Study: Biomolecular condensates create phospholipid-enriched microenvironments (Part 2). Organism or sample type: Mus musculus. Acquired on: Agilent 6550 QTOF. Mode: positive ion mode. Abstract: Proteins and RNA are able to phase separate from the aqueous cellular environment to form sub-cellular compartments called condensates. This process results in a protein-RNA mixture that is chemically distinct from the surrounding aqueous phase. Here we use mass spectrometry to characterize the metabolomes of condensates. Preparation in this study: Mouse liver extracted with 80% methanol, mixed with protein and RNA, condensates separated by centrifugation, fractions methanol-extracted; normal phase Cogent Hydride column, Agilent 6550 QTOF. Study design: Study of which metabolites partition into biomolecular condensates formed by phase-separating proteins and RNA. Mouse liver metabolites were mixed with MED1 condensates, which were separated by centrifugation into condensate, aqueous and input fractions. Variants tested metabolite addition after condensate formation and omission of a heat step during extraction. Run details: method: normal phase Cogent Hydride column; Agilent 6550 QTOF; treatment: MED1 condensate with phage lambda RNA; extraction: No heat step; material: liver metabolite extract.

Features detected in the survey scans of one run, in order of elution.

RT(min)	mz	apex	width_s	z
26.70	1029.1	8.3e3	7	-
26.70	259.1	6.4e3	7	-
26.70	429.4	5.4e3	8	-
26.70	1067.1	4.1e3	6	-
26.70	231.1	4.0e3	8	-
26.70	385.3	3.7e3	7	-
26.70	371.2	3.6e3	6	-
26.70	464.1	3.3e3	4	-
26.70	1031.1	2.9e3	5	-
26.71	462.1	2.1e4	6	-
26.71	119.1	1.7e4	34	-
26.71	449.3	1.5e4	19	1
26.71	247.1	1.2e4	10	-
26.71	421.3	4.9e3	7	-
26.71	187.1	4.8e3	8	-
26.73	683.1	1.3e4	12	-
26.73	1013.1	5.1e3	7	-
26.73	369.2	5.1e3	8	-
26.73	215.2	4.4e3	7	-
26.73	285.2	4.2e3	9	-
26.73	217.1	4.2e3	14	-
26.73	127.1	3.6e3	10	-
26.75	350.2	3.0e4	6	-
26.75	991.1	1.4e4	11	1
26.75	60.1	7.4e3	11	-
26.76	1006.1	7.2e3	6	-
26.78	975.2	9.5e3	8	-
26.78	371.3	7.5e3	9	-
26.80	676.1	9.1e3	9	-
26.81	190.1	1.1e4	9	-
26.83	241.2	1.0e4	15	-
26.88	968.1	1.6e4	33	-
26.88	255.2	1.2e4	14	-
26.93	225.1	1.3e4	19	-
26.94	317.1	1.8e4	52	-
27.01	222.1	2.4e4	76	-
27.09	420.3	1.4e4	29	-
27.24	149.0	1.7e4	33	-
27.34	239.1	1.8e4	51	-
27.42	149.0	1.8e4	11	-
27.54	317.1	2.8e4	57	-
27.61	317.1	2.9e4	13	-
27.80	261.1	1.9e4	85	-
27.82	638.1	1.8e4	28	-
27.89	149.0	1.9e4	10	-
27.90	317.1	3.1e4	14	-
28.15	222.1	2.0e4	11	-
28.28	638.1	1.8e4	10	-
28.33	173.1	2.2e4	65	-
28.35	261.1	2.1e4	19	-
